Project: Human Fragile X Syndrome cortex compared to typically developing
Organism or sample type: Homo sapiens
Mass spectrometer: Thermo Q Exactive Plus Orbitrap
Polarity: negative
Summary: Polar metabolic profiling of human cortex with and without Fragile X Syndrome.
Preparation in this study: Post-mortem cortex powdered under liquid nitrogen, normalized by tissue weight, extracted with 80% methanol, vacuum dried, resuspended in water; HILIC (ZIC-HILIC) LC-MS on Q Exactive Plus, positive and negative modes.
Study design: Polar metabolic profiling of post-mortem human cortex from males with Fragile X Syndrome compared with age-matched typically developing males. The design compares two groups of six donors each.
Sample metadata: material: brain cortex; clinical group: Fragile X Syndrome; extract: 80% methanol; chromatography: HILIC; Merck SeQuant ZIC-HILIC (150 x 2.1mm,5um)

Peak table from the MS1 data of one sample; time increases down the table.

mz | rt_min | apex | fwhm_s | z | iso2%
256.050 | 7.96 | 4.4e4 | 23 | - | -
394.147 | 7.96 | 4.1e4 | 11 | - | -
311.136 | 7.96 | 4.0e4 | 19 | - | -
294.085 | 7.96 | 3.4e4 | 19 | - | -
228.064 | 7.97 | 8.9e4 | 17 | - | -
321.001 | 7.97 | 3.4e4 | 13 | - | -
458.141 | 7.97 | 3.3e4 | 13 | 1 | -
211.083 | 7.99 | 2.9e5 | 30 | - | -
93.045 | 7.99 | 2.6e5 | 13 | - | -
191.067 | 7.99 | 2.5e5 | 17 | - | -
152.995 | 7.99 | 2.2e5 | 20 | - | -
110.071 | 7.99 | 1.7e5 | 14 | - | -
229.997 | 7.99 | 1.3e5 | 23 | - | -
404.015 | 7.99 | 4.7e4 | 11 | - | -
88.003 | 7.99 | 4.2e4 | 31 | - | -
130.022 | 7.99 | 3.8e4 | 11 | - | -
366.121 | 7.99 | 3.6e4 | 11 | - | -
89.050 | 7.99 | 3.3e4 | 24 | - | -
549.176 | 7.99 | 6.8e4 | 16 | 1 | 33
373.173 | 7.99 | 5.3e4 | 14 | 1 | -
261.120 | 7.99 | 3.5e4 | 17 | - | -
239.077 | 8.01 | 2.7e5 | 18 | - | -
96.968 | 8.01 | 2.5e5 | 11 | - | -
136.862 | 8.01 | 1.4e5 | 27 | - | -
554.212 | 8.01 | 1.3e5 | 10 | - | -
137.035 | 8.01 | 1.2e5 | 17 | - | -
119.053 | 8.01 | 1.1e5 | 14 | - | -
131.034 | 8.01 | 1.1e5 | 58 | - | -
311.038 | 8.01 | 9.5e4 | 15 | - | -
411.165 | 8.01 | 8.8e4 | 13 | 1 | -
213.017 | 8.01 | 7.8e4 | 14 | - | -
254.698 | 8.01 | 7.0e4 | 3 | - | -
211.001 | 8.01 | 6.2e4 | 17 | - | -
428.109 | 8.01 | 6.1e4 | 13 | 1 | -
204.033 | 8.01 | 6.0e4 | 23 | - | -
680.245 | 8.01 | 5.7e4 | 14 | - | -
72.008 | 8.01 | 5.6e4 | 7 | - | -
317.112 | 8.01 | 5.5e4 | 13 | - | -
383.052 | 8.01 | 5.3e4 | 28 | - | -
174.040 | 8.01 | 5.0e4 | 19 | - | -
421.029 | 8.01 | 4.4e4 | 33 | - | -
382.104 | 8.01 | 4.1e4 | 24 | - | -
228.009 | 8.01 | 1.9e5 | 21 | - | -
279.102 | 8.01 | 1.3e5 | 15 | 1 | -
365.052 | 8.01 | 6.9e4 | 17 | - | -
346.127 | 8.01 | 6.5e4 | 18 | - | -
241.072 | 8.01 | 4.0e4 | 17 | - | -
344.147 | 8.01 | 3.7e4 | 26 | - | -
134.864 | 8.03 | 2.9e5 | 26 | - | -
106.040 | 8.03 | 2.9e5 | 22 | - | -
226.048 | 8.03 | 2.7e5 | 20 | 1 | -
168.035 | 8.03 | 1.3e5 | 14 | - | -
89.020 | 8.03 | 1.3e5 | 22 | - | -
155.058 | 8.03 | 1.1e5 | 13 | - | -
125.000 | 8.03 | 9.3e4 | 17 | - | -
89.020 | 8.03 | 8.7e4 | 24 | - | -
229.000 | 8.03 | 7.3e4 | 21 | - | -
238.075 | 8.03 | 5.2e4 | 14 | - | -
153.091 | 8.03 | 4.8e4 | 16 | - | -
168.042 | 8.03 | 4.3e4 | 9 | - | -
375.154 | 8.03 | 4.1e4 | 14 | - | -
226.984 | 8.03 | 4.1e4 | 20 | - | -
423.142 | 8.03 | 3.5e4 | 14 | - | -
88.996 | 8.03 | 3.5e4 | 7 | - | -
112.011 | 8.03 | 3.3e4 | 17 | - | -
424.033 | 8.04 | 9.6e4 | 11 | - | -
299.106 | 8.04 | 4.2e4 | 10 | - | -
188.020 | 8.06 | 2.2e5 | 16 | - | -
302.101 | 8.06 | 1.8e5 | 17 | - | -
173.081 | 8.06 | 1.6e5 | 47 | - | -
218.078 | 8.06 | 1.2e5 | 24 | - | -
603.159 | 8.06 | 1.2e5 | 15 | - | -
181.026 | 8.06 | 1.0e5 | 19 | - | -
190.017 | 8.06 | 7.3e4 | 21 | - | -
232.102 | 8.06 | 7.2e4 | 7 | - | -
292.085 | 8.06 | 6.4e4 | 11 | - | -
347.075 | 8.06 | 6.4e4 | 15 | - | -
130.056 | 8.06 | 6.3e4 | 9 | - | -
227.115 | 8.06 | 6.0e4 | 9 | - | -
556.209 | 8.06 | 5.2e4 | 10 | - | -
154.069 | 8.06 | 5.0e4 | 6 | - | -
177.040 | 8.06 | 3.2e4 | 6 | - | -
413.111 | 8.06 | 1.2e5 | 14 | 1 | -
690.318 | 8.06 | 5.8e4 | 11 | 1 | 33
540.054 | 8.08 | 1.7e5 | 27 | 1 | 5
142.050 | 8.08 | 6.5e4 | 20 | - | -
185.117 | 8.08 | 4.7e4 | 160 | - | -
122.032 | 8.08 | 4.4e4 | 10 | - | -
227.992 | 8.08 | 4.3e4 | 9 | - | -
167.011 | 8.08 | 4.2e4 | 21 | - | -
137.060 | 8.08 | 3.7e4 | 13 | - | -
145.998 | 8.08 | 3.6e4 | 11 | - | -
186.114 | 8.08 | 3.3e4 | 9 | - | -
132.056 | 8.10 | 1.6e5 | 10 | - | -
130.050 | 8.10 | 1.4e5 | 13 | - | -
297.108 | 8.10 | 1.2e5 | 10 | - | -
88.065 | 8.10 | 8.8e4 | 14 | - | -
136.051 | 8.10 | 8.3e4 | 20 | - | -
348.061 | 8.10 | 6.8e4 | 23 | - | -
91.029 | 8.10 | 6.6e4 | 9 | - | -
